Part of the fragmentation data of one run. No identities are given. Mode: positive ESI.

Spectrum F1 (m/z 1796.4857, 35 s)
MZ | Height (%)
---: | ---:
149.0450 | 28
167.0557 | 49
168.0568 | 4
221.0854 | 25
225.0433 | 68
226.0433 | 10
227.0210 | 12
239.0952 | 99
240.0958 | 16
241.0936 | 6
268.9757 | 4
281.0519 | 11
282.0503 | 4
285.0087 | 29
286.0081 | 5
295.1041 | 9
299.0618 | 100
300.0639 | 20
301.0604 | 11
341.0164 | 5
344.9759 | 13
355.0699 | 53
356.0702 | 15
357.0677 | 8
359.0289 | 52
360.0292 | 12
415.0361 | 14
418.9949 | 11
429.0889 | 10
582.9677 | 5
712.8434 | 14
948.4547 | 5
948.6916 | 5
1394.3801 | 5
1439.5660 | 4

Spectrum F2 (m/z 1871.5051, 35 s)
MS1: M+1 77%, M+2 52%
MZ | Height (%)
---: | ---:
149.0450 | 26
167.0558 | 56
168.0553 | 9
216.3120 | 8
217.4331 | 25
217.4586 | 17
221.0841 | 36
222.0834 | 9
225.0435 | 90
226.0415 | 15
227.0429 | 11
233.0875 | 8
239.0954 | 100
240.0958 | 15
241.0917 | 7
281.0506 | 12
285.0094 | 28
286.0123 | 10
299.0623 | 97
300.0628 | 29
301.0604 | 10
343.0049 | 11
344.9774 | 15
355.0741 | 39
356.0692 | 17
359.0298 | 48
360.0304 | 21
361.0287 | 12
373.0809 | 8
415.0350 | 18
429.0899 | 12
1346.9941 | 7

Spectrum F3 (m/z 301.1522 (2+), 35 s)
MZ | Height (%)
---: | ---:
56.0503 | 4
57.0707 | 4
57.7196 | 2
58.0659 | 4
60.6267 | 4
70.0658 | 18
71.0736 | 2
84.0814 | 30
85.0766 | 34
86.0970 | 3
97.0112 | 21
100.1125 | 2
104.0713 | 6
123.0806 | 2
123.1543 | 2
178.0689 | 2
179.0531 | 4
187.0898 | 2
190.0864 | 7
201.0997 | 14
216.0828 | 3
217.3417 | 3
217.3677 | 11
218.0793 | 6
229.1030 | 5
236.8799 | 3
240.2321 | 5
241.1343 | 7
259.1438 | 4
261.1394 | 10
277.1550 | 25
281.1463 | 15
301.1524 | 100
415.5088 | 2
436.3069 | 2
458.3517 | 2

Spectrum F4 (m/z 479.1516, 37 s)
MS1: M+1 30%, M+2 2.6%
MZ | Height (%)
---: | ---:
97.0112 | 100
479.1516 | 7

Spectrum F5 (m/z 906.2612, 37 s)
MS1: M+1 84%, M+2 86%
MZ | Height (%)
---: | ---:
73.0475 | 40
91.0582 | 56
108.0926 | 11
149.0454 | 20
167.0557 | 40
221.0852 | 11
225.0433 | 27
234.7497 | 13
239.0956 | 73
281.0527 | 12
285.0098 | 42
299.0617 | 64
301.6880 | 12
317.1632 | 10
342.9948 | 12
355.0707 | 71
359.0280 | 100
418.9977 | 13
429.0918 | 46
489.0422 | 14
702.7063 | 20

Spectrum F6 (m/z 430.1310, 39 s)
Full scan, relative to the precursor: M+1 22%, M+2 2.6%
MZ | Height (%)
---: | ---:
97.0112 | 100
430.1324 | 6

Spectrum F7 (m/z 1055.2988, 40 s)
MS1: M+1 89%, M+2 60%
MZ | Height (%)
---: | ---:
73.0475 | 48
74.0511 | 3
91.0580 | 47
149.0450 | 26
167.0557 | 55
168.0567 | 7
221.0852 | 25
222.0862 | 6
225.0434 | 48
226.0442 | 11
227.0234 | 6
239.0955 | 73
240.0962 | 20
268.9795 | 4
281.0511 | 10
282.0535 | 5
285.0106 | 34
286.0105 | 10
295.1047 | 3
299.0622 | 100
300.0626 | 37
341.0203 | 6
342.9999 | 3
344.9759 | 15
345.9778 | 6
355.0705 | 69
356.0711 | 37
359.0289 | 59
360.0300 | 28
373.0783 | 3
415.0369 | 19
416.0399 | 11
418.9961 | 10
419.9953 | 4
429.0883 | 12
430.0905 | 5

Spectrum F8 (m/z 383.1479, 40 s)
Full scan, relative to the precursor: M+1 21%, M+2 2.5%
MZ | Height (%)
---: | ---:
81.0707 | 1
210.0901 | 1
343.1357 | 28
360.0298 | 1
363.1419 | 13
383.1482 | 100

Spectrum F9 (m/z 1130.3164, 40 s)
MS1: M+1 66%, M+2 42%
MZ | Height (%)
---: | ---:
91.0579 | 51
149.0450 | 33
167.0558 | 58
168.0561 | 7
221.0847 | 30
222.0852 | 7
225.0431 | 56
226.0433 | 13
227.0411 | 7
239.0953 | 90
240.0963 | 23
241.0931 | 15
281.0505 | 11
285.0097 | 37
286.0111 | 12
287.0086 | 9
295.1036 | 6
299.0620 | 100
300.0620 | 28
301.0598 | 21
341.0194 | 8
344.9750 | 12
355.0702 | 72
356.0709 | 33
357.0688 | 24
359.0291 | 78
360.0296 | 31
361.0264 | 28
400.9846 | 6
415.0350 | 13
416.0376 | 7
417.0342 | 7
418.9945 | 8
429.0884 | 18
430.0886 | 9
431.0876 | 10

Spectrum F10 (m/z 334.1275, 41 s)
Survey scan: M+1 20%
MZ | Height (%)
---: | ---:
274.1095 | 4
294.1150 | 100
314.1212 | 74
334.1275 | 37

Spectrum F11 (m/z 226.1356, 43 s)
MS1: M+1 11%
MZ | Height (%)
---: | ---:
151.0882 | 1
184.0887 | 1
208.1251 | 1
226.1358 | 100

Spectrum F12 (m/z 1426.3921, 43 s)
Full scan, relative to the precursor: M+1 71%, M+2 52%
MZ | Height (%)
---: | ---:
149.0452 | 36
167.0557 | 51
168.0558 | 5
187.9792 | 4
221.0860 | 23
222.0854 | 6
225.0432 | 65
226.0434 | 14
227.0208 | 8
227.0431 | 5
239.0676 | 6
239.0953 | 92
240.0968 | 19
241.0937 | 10
249.8699 | 4
268.9812 | 4
281.0520 | 16
285.0102 | 31
286.0108 | 10
299.0620 | 100
300.0639 | 27
301.0611 | 15
341.0201 | 7
344.9783 | 7
355.0698 | 53
356.0710 | 20
357.0708 | 12
359.0297 | 57
360.0304 | 21
361.0266 | 14
415.0366 | 12
417.0374 | 6
418.9947 | 10
429.0900 | 11
707.6796 | 12

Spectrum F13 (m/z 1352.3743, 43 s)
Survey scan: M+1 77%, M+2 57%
MZ | Height (%)
---: | ---:
149.0451 | 32
167.0559 | 59
168.0567 | 7
169.0527 | 6
221.0851 | 33
222.0873 | 5
225.0431 | 75
226.0432 | 6
239.0953 | 94
240.0964 | 21
241.0932 | 9
281.0513 | 14
282.0499 | 4
285.0092 | 32
286.0123 | 6
287.0078 | 6
296.0431 | 5
299.0620 | 100
300.0631 | 30
301.0595 | 15
341.0210 | 7
344.9777 | 13
355.0700 | 68
356.0706 | 16
357.0685 | 15
359.0297 | 58
360.0289 | 22
361.0278 | 15
415.0363 | 11
418.9949 | 14
429.0884 | 17
430.0953 | 6
431.0866 | 6
702.5400 | 5
709.9758 | 16
942.8894 | 6

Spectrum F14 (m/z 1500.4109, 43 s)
MZ | Height (%)
---: | ---:
114.3998 | 4
148.1511 | 4
149.0451 | 27
167.0558 | 54
221.0838 | 26
222.0851 | 5
225.0430 | 61
226.0428 | 12
227.0213 | 7
239.0956 | 90
239.8787 | 4
240.0964 | 19
241.0942 | 9
281.0520 | 12
285.0089 | 29
286.0099 | 10
289.3997 | 5
295.0991 | 5
299.0619 | 100
300.0631 | 25
301.0591 | 12
344.9777 | 13
355.0697 | 52
356.0704 | 17
357.0678 | 6
359.0293 | 61
360.0306 | 21
361.0268 | 10
415.0352 | 13
416.0399 | 5
418.9940 | 8
429.0902 | 10
430.0908 | 6
484.9246 | 4
710.1209 | 9
883.3047 | 6

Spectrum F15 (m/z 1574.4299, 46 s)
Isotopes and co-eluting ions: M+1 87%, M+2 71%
MZ | Height (%)
---: | ---:
121.9595 | 5
136.3842 | 5
141.0202 | 5
147.9529 | 5
149.0449 | 24
167.0557 | 54
168.0556 | 6
221.0845 | 34
225.0430 | 65
226.0442 | 11
227.0202 | 7
239.0952 | 93
240.0963 | 19
252.3658 | 6
281.0515 | 15
285.0090 | 27
286.0095 | 6
299.0622 | 100
300.0623 | 23
301.0593 | 12
313.1126 | 6
344.9780 | 10
355.0690 | 59
356.0696 | 17
357.0667 | 9
359.0286 | 68
360.0308 | 20
361.0266 | 10
373.0812 | 7
415.0383 | 14
416.0362 | 7
418.9946 | 10
429.0909 | 11
712.1297 | 9
1452.0303 | 6

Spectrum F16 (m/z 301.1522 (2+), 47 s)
MZ | Height (%)
---: | ---:
56.0502 | 6
56.2352 | 2
57.0705 | 2
58.0657 | 3
60.6254 | 3
60.6283 | 2
62.0607 | 3
70.0658 | 16
71.0738 | 2
84.0814 | 27
85.0766 | 30
86.0970 | 4
87.0925 | 2
97.0113 | 20
104.0711 | 5
135.0260 | 2
179.0525 | 5
187.0927 | 2
190.0863 | 8
201.0998 | 11
208.0973 | 3
216.0830 | 2
217.3421 | 4
217.3681 | 8
218.0789 | 7
229.1026 | 5
236.8791 | 2
240.2324 | 6
241.1344 | 5
254.8890 | 2
259.1444 | 3
261.1401 | 12
277.1554 | 25
281.1461 | 17
301.1524 | 100
544.5358 | 2

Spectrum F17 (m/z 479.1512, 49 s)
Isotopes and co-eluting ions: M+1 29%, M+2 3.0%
MZ | Height (%)
---: | ---:
97.0112 | 100
217.4735 | 2
479.1523 | 8

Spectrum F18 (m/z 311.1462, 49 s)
MZ | Height (%)
---: | ---:
701.2977 | 73
711.1156 | 65
899.3010 | 69
5299.0962 | 100

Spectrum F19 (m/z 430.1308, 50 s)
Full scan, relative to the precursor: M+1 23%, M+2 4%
MZ | Height (%)
---: | ---:
97.0112 | 100
430.1314 | 6

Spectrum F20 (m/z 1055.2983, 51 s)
MZ | Height (%)
---: | ---:
73.0475 | 45
74.0468 | 4
91.0579 | 47
149.0449 | 25
167.0557 | 58
168.0561 | 7
221.0844 | 20
222.0860 | 6
225.0433 | 41
226.0439 | 12
227.0215 | 5
239.0951 | 71
240.0962 | 19
268.9792 | 3
281.0503 | 12
282.0518 | 4
285.0099 | 38
286.0110 | 9
295.1026 | 5
299.0619 | 100
300.0629 | 31
341.0184 | 7
344.9767 | 15
345.9759 | 7
355.0701 | 72
356.0710 | 37
359.0288 | 58
360.0285 | 30
373.0801 | 4
400.9846 | 3
415.0373 | 15
416.0387 | 10
418.9944 | 12
419.9949 | 5
429.0893 | 9
430.0876 | 7

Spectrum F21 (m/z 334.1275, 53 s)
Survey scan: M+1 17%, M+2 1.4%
MZ | Height (%)
---: | ---:
274.1089 | 4
294.1152 | 100
314.1215 | 75
334.1277 | 36

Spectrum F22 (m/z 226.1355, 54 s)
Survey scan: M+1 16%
MZ | Height (%)
---: | ---:
151.0884 | 1
208.1247 | 1
226.1357 | 100

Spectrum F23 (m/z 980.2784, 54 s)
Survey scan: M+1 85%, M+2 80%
MZ | Height (%)
---: | ---:
73.0475 | 39
91.0579 | 43
149.0450 | 22
167.0558 | 52
221.0849 | 17
225.0430 | 43
227.0230 | 5
239.0953 | 64
265.7289 | 2
281.0513 | 12
285.0098 | 21
295.1021 | 6
299.0619 | 100
301.6916 | 3
324.9886 | 3
341.0191 | 7
342.9965 | 4
344.9774 | 17
355.0699 | 53
359.0292 | 77
400.9857 | 3
408.6582 | 3
415.0377 | 23
418.9953 | 7
429.0885 | 20
516.6735 | 4
534.3160 | 3
708.6865 | 9

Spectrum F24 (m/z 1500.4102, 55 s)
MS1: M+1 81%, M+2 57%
MZ | Height (%)
---: | ---:
149.0457 | 27
167.0556 | 59
168.0566 | 5
221.0845 | 31
222.0851 | 5
225.0432 | 69
226.0444 | 10
227.0203 | 7
227.0429 | 6
228.0240 | 5
239.0952 | 100
239.1211 | 8
240.0965 | 18
281.0523 | 11
282.0513 | 10
285.0104 | 30
286.0112 | 8
295.1054 | 5
299.0620 | 94
300.0647 | 21
301.0609 | 13
341.0200 | 6
344.9782 | 15
355.0698 | 47
356.0714 | 21
357.0698 | 10
359.0295 | 60
360.0279 | 23
361.0266 | 12
415.0367 | 16
416.0340 | 6
418.9956 | 10
429.0909 | 11
430.0931 | 6
431.0856 | 5
910.1410 | 5

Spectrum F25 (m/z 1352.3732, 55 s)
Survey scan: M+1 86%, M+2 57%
MZ | Height (%)
---: | ---:
106.0635 | 5
149.0449 | 30
167.0555 | 58
221.0850 | 23
222.0870 | 8
225.0428 | 70
226.0441 | 13
227.0199 | 8
239.0952 | 100
240.0952 | 17
241.0939 | 10
281.0515 | 15
282.0515 | 7
285.0100 | 41
286.0106 | 8
287.0071 | 5
299.0620 | 95
300.0631 | 28
301.0596 | 16
341.0200 | 8
343.0027 | 6
344.9765 | 17
355.0699 | 58
356.0741 | 24
357.0662 | 14
359.0285 | 64
360.0274 | 29
361.0257 | 13
415.0369 | 10
416.8234 | 5
417.0363 | 8
418.9972 | 8
429.0891 | 14
431.0892 | 6
475.0087 | 5
1262.3138 | 6

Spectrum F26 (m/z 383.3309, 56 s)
MZ | Height (%)
---: | ---:
81.0705 | 3
210.0905 | 5
315.1301 | 2
323.1305 | 2
343.1355 | 100
344.1389 | 12
360.0295 | 3
363.1418 | 49
364.1450 | 5
383.3306 | 33

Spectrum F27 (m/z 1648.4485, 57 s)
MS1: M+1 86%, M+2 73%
MZ | Height (%)
---: | ---:
149.0451 | 31
163.0718 | 7
167.0559 | 50
168.0558 | 8
171.4389 | 7
200.7340 | 6
215.7793 | 67
221.0847 | 36
225.0435 | 70
226.0443 | 9
227.0202 | 7
227.0441 | 7
239.0954 | 93
240.0959 | 19
255.7137 | 6
281.0520 | 15
285.0096 | 36
286.0098 | 12
299.0624 | 100
300.0621 | 28
301.6807 | 7
312.9278 | 7
341.0175 | 10
344.9793 | 9
355.0707 | 49
356.0699 | 11
357.0672 | 9
359.0285 | 59
360.0295 | 19
361.0297 | 10
415.0362 | 19
429.0893 | 17

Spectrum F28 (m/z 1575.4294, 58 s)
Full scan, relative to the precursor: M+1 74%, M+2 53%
MZ | Height (%)
---: | ---:
149.0452 | 26
150.0467 | 9
167.0554 | 76
221.0838 | 34
225.0434 | 71
226.0441 | 22
239.0956 | 100
240.0964 | 32
241.0932 | 12
281.0524 | 13
285.0105 | 33
286.0103 | 13
299.0622 | 96
300.0625 | 31
301.0594 | 22
344.9784 | 19
355.0693 | 50
356.0730 | 23
357.0706 | 15
359.0291 | 59
360.0294 | 26
361.0266 | 18
415.0378 | 9
416.0350 | 8
418.9989 | 11
429.0900 | 12
460.9754 | 8
712.4371 | 18
1559.6981 | 9

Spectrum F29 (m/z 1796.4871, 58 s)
MZ | Height (%)
---: | ---:
138.4234 | 5
149.0453 | 29
167.0555 | 57
168.0552 | 6
204.8027 | 5
215.4942 | 60
221.0851 | 38
222.0850 | 10
225.0430 | 80
226.0433 | 8
227.0219 | 7
239.0952 | 98
240.0952 | 19
241.0930 | 7
281.0525 | 14
285.0101 | 33
286.0109 | 9
295.1038 | 6
299.0623 | 100
300.0614 | 27
301.0594 | 6
344.9774 | 15
355.0708 | 54
356.0706 | 16
357.0710 | 6
359.0287 | 57
360.0296 | 17
415.0367 | 14
418.9956 | 9
429.0896 | 13
490.0576 | 5
1248.1042 | 5
1322.2189 | 5
1471.2411 | 6
1658.8237 | 5

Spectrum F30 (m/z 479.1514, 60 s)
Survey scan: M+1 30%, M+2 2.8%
MZ | Height (%)
---: | ---:
97.0112 | 100
217.4482 | 2
479.1518 | 7

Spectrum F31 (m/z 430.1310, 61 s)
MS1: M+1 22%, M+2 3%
MZ | Height (%)
---: | ---:
97.0112 | 100
430.1312 | 6

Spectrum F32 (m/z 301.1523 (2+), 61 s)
MZ | Height (%)
---: | ---:
56.0504 | 9
57.0706 | 2
58.0658 | 3
60.6216 | 2
62.0607 | 2
70.0659 | 17
79.9687 | 2
84.0813 | 26
85.0767 | 31
85.1016 | 2
86.0967 | 2
87.0921 | 3
97.0113 | 22
104.0711 | 6
109.1017 | 2
121.9305 | 2
149.4587 | 2
155.0887 | 2
179.0525 | 3
190.0864 | 8
201.0998 | 13
208.0971 | 2
216.0835 | 2
217.4651 | 9
218.0785 | 3
229.1027 | 5
240.2326 | 5
241.1336 | 7
259.1448 | 3
261.1406 | 10
277.1545 | 26
281.1461 | 17
283.0490 | 2
301.1523 | 100
304.1246 | 2
550.2443 | 2

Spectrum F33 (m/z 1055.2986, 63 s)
MZ | Height (%)
---: | ---:
73.0475 | 44
91.0580 | 44
149.0453 | 26
167.0556 | 54
168.0566 | 8
221.0843 | 22
222.0857 | 5
225.0434 | 44
226.0443 | 11
227.0230 | 6
239.0951 | 75
240.0961 | 20
268.9786 | 4
281.0509 | 11
282.0518 | 3
285.0096 | 28
286.0105 | 10
295.1057 | 3
299.0620 | 100
300.0624 | 35
341.0186 | 6
342.9979 | 3
344.9767 | 16
345.9774 | 7
355.0706 | 69
356.0710 | 35
359.0289 | 55
360.0295 | 26
373.0802 | 5
400.9843 | 3
415.0359 | 17
416.0404 | 9
418.9969 | 10
419.9969 | 4
429.0876 | 13
430.0889 | 5

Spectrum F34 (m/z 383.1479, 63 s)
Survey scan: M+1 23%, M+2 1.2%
MZ | Height (%)
---: | ---:
81.0702 | 1
210.0904 | 1
343.1357 | 29
360.0294 | 1
363.1421 | 14
383.1483 | 100

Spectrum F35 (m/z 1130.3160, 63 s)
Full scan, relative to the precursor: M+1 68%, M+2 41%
MZ | Height (%)
---: | ---:
91.0580 | 51
149.0451 | 34
167.0555 | 63
168.0551 | 8
221.0850 | 32
222.0842 | 11
225.0430 | 62
226.0426 | 12
227.0217 | 9
239.0952 | 99
240.0959 | 23
241.0934 | 14
268.9778 | 7
281.0518 | 12
285.0098 | 37
286.0097 | 7
287.0074 | 8
295.1026 | 6
299.0620 | 100
300.0627 | 35
301.0601 | 26
341.0182 | 8
344.9753 | 15
355.0701 | 80
356.0711 | 33
357.0677 | 26
359.0285 | 83
360.0300 | 34
361.0264 | 32
415.0371 | 16
416.0389 | 7
417.0359 | 7
418.9942 | 11
429.0912 | 17
430.0890 | 9
431.0877 | 11

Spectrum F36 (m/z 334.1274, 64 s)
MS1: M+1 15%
MZ | Height (%)
---: | ---:
274.1089 | 3
294.1151 | 100
314.1213 | 72
334.1277 | 34

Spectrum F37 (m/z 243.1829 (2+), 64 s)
MZ | Height (%)
---: | ---:
57.0706 | 6
60.6930 | 1
62.0608 | 19
67.0549 | 2
81.0705 | 8
84.0814 | 1
85.0654 | 6
97.0113 | 3
102.0918 | 100
103.0954 | 4
123.1171 | 38
124.1204 | 2
128.1073 | 5
142.1592 | 5
162.0765 | 1
164.6101 | 3
173.1226 | 4
177.9567 | 2
182.9804 | 1
184.1701 | 3
184.2065 | 1
186.2216 | 3
193.1388 | 37
193.6402 | 7
202.1074 | 9
215.1527 | 4
216.3587 | 6
243.1836 | 73
301.6390 | 1
302.1964 | 56
303.1991 | 7
324.2169 | 2
345.2387 | 12
346.2423 | 2
424.3059 | 10
425.3058 | 2

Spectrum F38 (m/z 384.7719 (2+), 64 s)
MZ | Height (%)
---: | ---:
57.0707 | 2
60.6923 | 2
62.0608 | 8
81.0704 | 9
84.0816 | 4
85.0656 | 2
102.0918 | 100
103.0950 | 3
105.0702 | 2
123.1171 | 22
124.1208 | 2
128.1073 | 5
166.1595 | 2
184.1698 | 8
193.1390 | 7
202.1079 | 15
216.3434 | 6
234.1778 | 12
234.6794 | 2
284.1858 | 9
284.6836 | 3
285.1854 | 2
302.1959 | 5
314.7115 | 3
324.2172 | 3
334.7275 | 17
335.2303 | 5
344.1390 | 19
361.0257 | 2
364.1449 | 13
384.7726 | 66
402.2119 | 2
467.3492 | 2
485.2870 | 5
585.3749 | 25
586.3764 | 6

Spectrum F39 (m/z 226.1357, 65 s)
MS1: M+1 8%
MZ | Height (%)
---: | ---:
151.0886 | 1
208.1248 | 1
215.1267 | 1
215.1529 | 1
226.1359 | 100

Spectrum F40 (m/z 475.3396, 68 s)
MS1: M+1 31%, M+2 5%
MZ | Height (%)
---: | ---:
475.3400 | 100

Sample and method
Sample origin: Danio rerio
MS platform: Thermo Q Exactive HF-X Orbitrap
Study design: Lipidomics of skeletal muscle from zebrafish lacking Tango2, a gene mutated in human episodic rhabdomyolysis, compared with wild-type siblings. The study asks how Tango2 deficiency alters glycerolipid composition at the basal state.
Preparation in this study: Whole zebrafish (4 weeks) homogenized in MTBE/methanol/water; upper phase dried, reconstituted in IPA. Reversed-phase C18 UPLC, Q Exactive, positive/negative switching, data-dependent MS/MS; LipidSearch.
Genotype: wild type
Time: 4 weeks
Method: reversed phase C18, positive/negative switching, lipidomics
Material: muscle
Title: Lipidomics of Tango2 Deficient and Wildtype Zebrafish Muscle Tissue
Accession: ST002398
